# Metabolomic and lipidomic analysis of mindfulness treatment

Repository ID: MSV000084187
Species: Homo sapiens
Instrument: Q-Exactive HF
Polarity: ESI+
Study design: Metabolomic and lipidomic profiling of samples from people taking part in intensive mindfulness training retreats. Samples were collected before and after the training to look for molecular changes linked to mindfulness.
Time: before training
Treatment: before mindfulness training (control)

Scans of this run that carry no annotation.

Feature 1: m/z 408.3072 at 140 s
# m/z (Th)	rel_int
60.066	0.020
81.019	0.623
89.060	0.041
94.027	0.255
108.042	0.031
122.058	0.044
136.073	0.078
150.089	0.099
164.104	0.108
178.120	0.117
192.136	0.045
193.073	0.021
195.122	0.110
206.151	0.147
207.045	0.109
220.167	0.038
221.174	0.460
236.161	0.240
248.162	0.035
250.177	1.000
266.172	0.328
362.302	0.124
406.292	0.101

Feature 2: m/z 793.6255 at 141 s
# m/z (Th)	rel_int
81.019	0.461
94.026	0.169
108.043	0.039
136.073	0.046
150.088	0.066
164.105	0.069
178.120	0.186
192.135	0.033
206.150	0.069
209.161	0.068
220.165	0.065
221.175	0.288
222.182	0.076
236.161	0.482
250.177	1.000
266.172	0.419
362.301	0.190
372.203	0.036
406.290	0.188
408.307	0.392
744.381	0.034
768.567	0.037

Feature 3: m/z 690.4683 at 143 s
# m/z (Th)	rel_int
86.097	0.161
125.000	0.082
184.073	1.000
207.099	0.062
690.468	0.118

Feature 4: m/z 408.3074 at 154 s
# m/z (Th)	rel_int
56.924	0.027
81.019	0.875
88.080	0.028
94.027	0.313
108.042	0.119
118.854	0.026
122.058	0.036
136.073	0.067
150.089	0.127
164.104	0.178
178.120	0.134
192.136	0.116
195.122	0.033
206.151	0.160
206.937	0.236
220.166	0.048
221.174	0.400
236.162	0.399
248.161	0.040
250.177	1.000
266.172	0.342
313.226	0.028
362.302	0.114

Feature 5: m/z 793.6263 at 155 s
# m/z (Th)	rel_int
81.019	0.536
94.027	0.176
108.042	0.046
136.073	0.080
150.088	0.161
164.104	0.027
178.119	0.138
180.099	0.038
192.135	0.037
206.151	0.121
207.198	0.171
220.166	0.143
221.175	0.334
222.182	0.034
236.161	0.605
248.161	0.084
249.169	0.031
250.177	1.000
266.172	0.348
294.166	0.051
362.302	0.213
408.308	0.181

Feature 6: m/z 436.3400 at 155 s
# m/z (Th)	rel_int
73.029	0.030
85.922	0.030
149.022	0.049
207.088	0.158
214.180	0.461
270.242	0.853
270.293	0.029
333.911	0.028
436.339	1.000

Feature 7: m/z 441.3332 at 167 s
# m/z (Th)	rel_int
119.085	0.362
133.065	1.000
158.916	0.183
208.869	0.806

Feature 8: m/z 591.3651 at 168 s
# m/z (Th)	rel_int
68.096	0.040
184.072	0.048
267.111	0.037
397.161	0.043
585.895	0.038
591.363	1.000

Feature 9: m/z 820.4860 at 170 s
# m/z (Th)	rel_int
219.174	0.275
241.101	0.060
384.152	1.000
602.314	0.070
641.397	0.052
820.481	0.617

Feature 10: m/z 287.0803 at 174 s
# m/z (Th)	rel_int
53.924	0.024
53.960	0.025
58.981	0.028
81.070	0.146
97.005	0.245
99.080	0.050
111.021	0.048
117.055	0.025
135.020	0.034
146.067	0.025
177.067	1.000
206.831	0.056
206.855	0.155
240.921	0.023
287.080	0.269

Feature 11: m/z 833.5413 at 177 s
# m/z (Th)	rel_int
60.071	0.054
87.038	0.046
107.049	0.706
117.938	0.059
126.079	0.048
127.976	0.046
147.080	0.067
163.111	0.804
207.133	0.372
219.174	1.000
334.175	0.071
580.737	0.051
592.260	0.116
648.321	0.096
756.155	0.055
833.536	0.073

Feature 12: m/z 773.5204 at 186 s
# m/z (Th)	rel_int
188.886	0.036
189.915	0.029
191.142	0.442
203.142	0.037
206.846	0.282
219.174	1.000
405.020	0.034
614.001	0.033

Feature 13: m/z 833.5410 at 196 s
# m/z (Th)	rel_int
139.039	0.188
163.111	0.107
195.101	0.126
203.144	0.064
219.174	1.000
268.056	0.084
324.118	0.030
486.224	0.021
542.284	0.029
598.345	0.037

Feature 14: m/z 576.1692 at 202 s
# m/z (Th)	rel_int
86.980	0.054
103.047	0.060
208.941	0.203
213.197	0.056
299.026	0.431
317.036	0.098
333.029	0.081
333.068	0.132
354.912	0.059
408.101	0.056
463.048	0.529
479.080	0.590
481.055	0.081
497.090	0.334
520.107	1.000
520.186	0.098
576.167	0.111

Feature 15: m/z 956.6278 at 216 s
# m/z (Th)	rel_int
83.050	0.036
147.117	0.057
159.080	0.039
215.143	0.062
223.051	0.361
241.062	0.044
244.997	0.038
271.206	0.110
279.114	0.158
335.176	0.048
397.058	0.036
433.154	0.081
453.124	0.127
509.185	0.208
565.245	0.117
621.309	1.000

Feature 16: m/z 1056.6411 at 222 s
# m/z (Th)	rel_int
81.019	0.074
94.026	0.079
120.078	0.054
164.103	0.077
208.846	0.076
208.865	0.137
249.207	0.193
264.192	0.276
278.209	0.543
294.203	0.129
342.832	0.058
390.332	0.120
436.337	0.131
527.966	0.057
643.291	1.000

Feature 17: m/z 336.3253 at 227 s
# m/z (Th)	rel_int
67.055	0.122
69.071	0.488
81.070	0.397
83.086	0.423
95.086	0.563
97.101	0.202
109.101	0.172
121.102	0.109
123.117	0.111
124.087	0.113
125.063	0.097
135.117	0.105
135.167	0.101
230.139	0.092
243.267	0.094
283.022	0.099
301.288	0.463
319.300	0.645
336.324	1.000

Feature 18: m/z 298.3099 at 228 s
# m/z (Th)	rel_int
198.024	0.027
207.125	0.136
207.150	0.039
298.309	1.000

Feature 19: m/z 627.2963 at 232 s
# m/z (Th)	rel_int
79.037	0.047
99.018	0.045
156.840	0.051
175.051	0.045
207.054	0.260
207.078	0.124
226.905	0.046
594.215	0.056
627.297	1.000

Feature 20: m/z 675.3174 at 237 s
# m/z (Th)	rel_int
68.415	0.052
74.797	0.054
83.467	0.062
100.610	0.055
159.141	0.058
163.744	0.057
165.030	0.096
206.706	0.179
206.730	0.377
675.316	1.000

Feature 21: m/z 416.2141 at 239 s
# m/z (Th)	rel_int
89.060	0.043
119.086	1.000
120.089	0.588
179.233	0.042
207.246	0.219

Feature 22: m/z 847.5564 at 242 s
# m/z (Th)	rel_int
75.093	0.027
96.060	0.027
97.065	0.195
109.149	0.025
163.111	0.039
203.143	0.064
205.158	0.144
219.174	1.000
334.173	0.065
355.853	0.031
359.839	0.044
552.340	0.160

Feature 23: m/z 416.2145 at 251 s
# m/z (Th)	rel_int
66.904	0.036
93.050	0.034
119.086	1.000
120.089	0.609
207.241	0.133
207.264	0.079

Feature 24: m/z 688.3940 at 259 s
# m/z (Th)	rel_int
137.059	0.038
147.080	0.041
163.111	0.711
179.106	0.195
203.142	0.026
219.174	1.000
656.724	0.024

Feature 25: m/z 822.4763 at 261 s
# m/z (Th)	rel_int
152.006	0.034
164.006	0.094
203.143	0.055
219.174	0.458
241.156	0.033
245.151	0.019
270.182	0.011
282.146	0.046
325.152	0.074
368.157	0.131
370.170	0.011
386.168	0.044
586.322	0.054
604.333	0.012
822.485	1.000

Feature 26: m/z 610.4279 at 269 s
# m/z (Th)	rel_int
99.101	0.038
115.985	0.041
151.075	1.000
199.123	0.037
244.109	0.042
366.705	0.044
417.371	0.362
465.349	0.040
557.379	0.062

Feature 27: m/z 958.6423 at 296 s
# m/z (Th)	rel_int
223.052	0.361
271.205	0.061
279.113	0.161
346.884	0.044
377.013	0.038
433.151	0.038
453.120	0.151
509.182	0.160
621.308	1.000

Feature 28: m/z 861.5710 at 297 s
# m/z (Th)	rel_int
82.112	0.044
97.065	0.193
155.836	0.046
203.143	0.061
205.158	0.210
215.015	0.040
219.174	1.000
334.177	0.084
552.337	0.152

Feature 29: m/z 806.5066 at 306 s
# m/z (Th)	rel_int
152.006	0.587
158.010	0.041
203.143	0.074
219.174	1.000
241.156	0.288
258.063	0.051
309.117	0.049
370.171	0.495
806.503	0.882

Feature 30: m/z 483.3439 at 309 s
# m/z (Th)	rel_int
77.036	0.048
79.905	0.053
89.060	0.065
96.064	0.050
206.758	0.297
324.035	0.062
475.404	0.054
483.345	1.000
